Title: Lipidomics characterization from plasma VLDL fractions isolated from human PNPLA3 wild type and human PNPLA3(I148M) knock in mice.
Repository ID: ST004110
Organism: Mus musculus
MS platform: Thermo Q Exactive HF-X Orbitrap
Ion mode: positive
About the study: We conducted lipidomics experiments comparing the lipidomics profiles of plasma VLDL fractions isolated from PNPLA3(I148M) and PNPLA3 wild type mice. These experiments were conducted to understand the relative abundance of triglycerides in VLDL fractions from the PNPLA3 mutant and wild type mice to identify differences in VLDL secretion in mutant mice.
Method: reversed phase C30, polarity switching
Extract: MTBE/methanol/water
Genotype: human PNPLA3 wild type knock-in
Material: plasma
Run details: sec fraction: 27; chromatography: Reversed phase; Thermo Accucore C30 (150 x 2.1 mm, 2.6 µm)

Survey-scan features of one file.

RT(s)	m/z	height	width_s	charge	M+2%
846	766.9253	2.5e5	10	-	-
846	301.4887	2.4e5	16	-	-
846	824.6165	2.4e5	11	-	-
846	271.2267	2.3e5	12	-	-
846	615.4877	3.0e5	57	-	-
846	333.1881	2.7e5	25	-	-
846	205.1296	2.3e5	8	-	-
846	684.6123	2.1e5	9	-	-
846	221.1397	2.0e5	8	-	-
846	453.3251	1.8e5	7	-	-
847	785.0848	3.5e5	8	-	-
847	522.5077	1.7e5	12	-	-
848	211.1917	3.1e5	12	-	-
848	211.1328	3.0e5	25	-	-
848	202.1437	2.3e5	11	-	-
848	315.1224	1.8e5	11	-	-
849	279.2178	2.7e5	8	-	-
849	226.1912	2.5e5	5	-	-
849	745.6933	2.2e5	10	-	-
849	680.5798	2.0e5	4	-	-
849	223.0701	1.8e5	4	-	-
849	751.6342	1.7e5	4	-	-
850	745.6570	8.5e5	8	1	-
850	327.2504	7.2e5	7	-	-
850	704.6344	7.2e5	8	-	-
850	215.1254	3.4e5	5	-	-
850	226.1743	3.2e5	9	-	-
850	362.1510	2.9e5	11	-	-
850	251.1858	2.9e5	10	-	-
850	209.1396	2.6e5	7	-	-
850	360.1804	2.6e5	65	-	-
850	243.1089	2.4e5	10	-	-
850	355.2816	2.3e5	7	-	-
850	279.0934	2.3e5	61	-	-
850	209.1027	2.3e5	9	-	-
850	233.0785	2.2e5	7	-	-
850	762.6944	2.2e5	6	-	-
850	231.1452	2.1e5	11	-	-
850	226.1299	2.0e5	5	-	-
850	299.1100	1.9e5	4	-	-
850	255.1566	1.9e5	8	-	-
850	265.0906	1.9e5	7	-	-
850	392.3132	1.8e5	4	-	-
850	679.6350	1.8e5	4	-	-
851	729.6615	5.2e5	7	1	-
851	408.3087	4.7e5	10	-	-
851	337.1045	4.2e5	9	-	-
851	549.5359	3.9e5	13	-	-
851	251.1116	3.7e5	8	-	-
851	273.1669	3.6e5	11	-	-
851	303.1175	3.5e5	10	-	-
851	204.0979	3.5e5	10	-	-
851	721.5863	2.9e5	5	-	-
851	371.2766	2.7e5	9	-	-
851	354.3366	2.7e5	11	-	-
851	353.1547	2.6e5	11	-	-
851	268.1098	2.6e5	6	-	-
851	250.1778	2.5e5	6	-	-
851	365.1358	2.4e5	7	-	-
851	344.2279	2.4e5	9	-	-
851	791.6896	2.3e5	9	-	-
851	339.1393	2.2e5	5	-	-
851	299.1825	2.2e5	8	-	-
851	725.6872	1.9e5	4	-	-
851	223.1918	1.8e5	7	-	-
851	237.0960	1.7e5	7	-	-
851	256.1752	1.7e5	6	-	-
852	679.5755	3.7e5	6	-	-
852	285.1308	3.2e5	5	-	-
852	474.3905	2.9e5	9	-	-
852	411.3508	2.5e5	7	-	-
852	240.1148	2.4e5	4	-	-
852	415.3031	1.7e5	5	-	-
852	255.0853	1.7e5	10	-	-
853	814.5370	4.5e5	6	-	-
853	786.6861	4.1e5	6	-	-
853	505.5091	3.7e5	26	-	-
853	667.6140	3.1e5	23	-	-
853	377.3258	3.0e5	7	-	-
853	703.5435	3.0e5	8	-	-
853	685.4356	2.5e5	7	-	-
853	253.1408	2.4e5	19	-	-
853	269.0646	2.1e5	6	-	-
853	875.7550	2.1e5	7	-	-
853	313.1619	2.0e5	7	-	-
854	628.4996	3.6e5	41	-	-
854	820.5834	3.2e5	10	-	-
854	319.1723	3.0e5	5	-	-
854	283.1754	2.6e5	10	-	-
854	336.3105	2.4e5	7	-	-
854	659.5139	2.3e5	4	-	-
854	323.2986	2.1e5	8	-	-
854	359.1672	1.9e5	11	-	-
854	254.1246	1.9e5	8	-	-
854	796.5842	9.8e5	8	2	-
854	634.5405	7.6e5	6	-	-
854	808.0786	5.0e5	9	-	-
854	224.9455	4.8e5	13	-	-
854	241.1293	2.2e5	11	-	-
855	702.5398	7.1e5	13	-	-
855	562.5196	5.2e5	5	-	-
855	820.6218	4.1e5	11	1	-
855	493.4730	2.5e5	21	-	-
855	571.4612	2.5e5	11	-	-
855	333.2998	2.5e5	10	-	-
855	207.1601	1.8e5	10	-	-
856	532.4399	4.5e5	10	-	-
856	839.6273	4.2e5	11	-	-
857	848.5589	9.9e5	10	1	-
857	854.6394	8.1e5	10	1	-
857	810.1853	8.0e5	10	1	-
857	811.0427	6.5e5	10	1	-
857	809.7530	3.2e5	4	-	-
857	208.1417	2.5e5	10	-	-
858	829.5738	6.9e5	10	2	-
858	894.5533	6.1e5	10	-	-
858	261.0658	5.9e5	66	-	-
858	811.7939	4.4e5	10	-	-
858	969.5718	3.6e5	9	-	-
858	811.4385	3.2e5	10	-	-
858	803.7119	2.3e5	12	-	-
859	906.6083	8.3e5	7	1	-
859	810.7421	7.9e5	10	-	-
859	900.5711	5.5e5	14	1	-
859	224.9422	4.2e5	16	-	-
859	658.5969	3.5e5	24	-	-
859	863.5691	3.0e5	8	-	-
859	832.6306	3.0e5	6	-	-
859	317.1568	2.5e5	20	-	-
860	811.7193	8.0e5	9	-	-
860	948.6432	3.5e5	10	-	-
860	315.1775	2.6e5	21	-	-
860	208.1464	1.8e5	4	-	-
860	811.4630	3.9e5	6	-	-
860	771.6090	3.9e5	10	-	-
860	281.1357	3.3e5	17	-	-
861	718.5383	8.7e5	7	1	-
861	537.5357	3.8e5	13	-	-
861	498.4002	3.3e5	89	-	-
861	571.4613	3.1e5	9	-	-
861	797.6267	3.0e5	7	-	-
861	303.1175	2.6e5	7	-	-
861	281.1972	1.9e5	12	-	-
861	256.1753	1.8e5	9	-	-
862	337.1044	3.6e5	7	-	-
862	750.5439	3.0e5	10	-	-
862	226.1742	2.9e5	9	-	-
862	968.5592	2.9e5	10	-	-
862	226.1913	2.1e5	6	-	-
862	277.2386	1.9e5	8	-	-
862	243.0192	1.7e5	6	-	-
863	474.3902	2.7e5	8	-	-
863	408.3087	2.5e5	7	-	-
863	300.2015	2.5e5	6	-	-
863	271.2267	2.3e5	9	-	-
863	251.1113	2.2e5	9	-	-
863	350.2984	1.8e5	5	-	-
864	217.1045	3.4e5	6	-	-
864	255.1566	3.2e5	7	-	-
864	377.3258	2.8e5	10	-	-
864	371.2769	2.8e5	7	-	-
864	745.6923	2.5e5	5	-	-
864	353.1545	2.5e5	8	-	-
864	721.5856	2.3e5	5	-	-
864	229.1992	2.3e5	6	-	-
864	293.2332	2.2e5	5	-	-
864	277.1283	2.0e5	9	-	-
864	283.0800	1.9e5	7	-	-
865	1042.9328	8.8e5	6	-	-
865	1041.9288	6.7e5	5	-	-
865	796.6216	5.0e5	20	-	-
865	327.2503	4.6e5	8	-	-
865	211.1917	3.3e5	5	-	-
865	362.1509	3.2e5	6	-	-
865	273.1671	2.9e5	7	-	-
865	679.5752	2.6e5	4	-	-
865	241.1660	2.4e5	3	-	-
865	209.1395	2.3e5	6	-	-
865	251.4661	2.2e5	3	-	-
865	319.1724	2.2e5	7	-	-
865	739.5754	2.1e5	4	-	-
865	214.0498	1.8e5	6	-	-
866	848.6165	9.0e5	13	1	-
866	1067.9450	8.4e5	6	-	-
866	708.6099	8.2e5	8	1	-
866	1158.0133	8.1e5	7	1	-
866	981.8616	7.3e5	10	1	-
866	343.1726	7.0e5	7	-	-
866	261.1097	4.7e5	7	-	-
866	746.6608	3.8e5	8	-	-
866	245.9634	3.7e5	8	-	-
866	1003.8427	3.6e5	5	-	-
866	408.3683	2.9e5	8	-	-
866	684.6122	2.9e5	10	-	-
866	204.0979	2.9e5	8	-	-
866	245.9709	2.8e5	6	-	-
866	206.1032	2.7e5	22	-	-
866	1096.9704	2.6e5	3	-	-
866	232.1121	2.5e5	10	-	-
866	672.5267	2.4e5	5	-	-
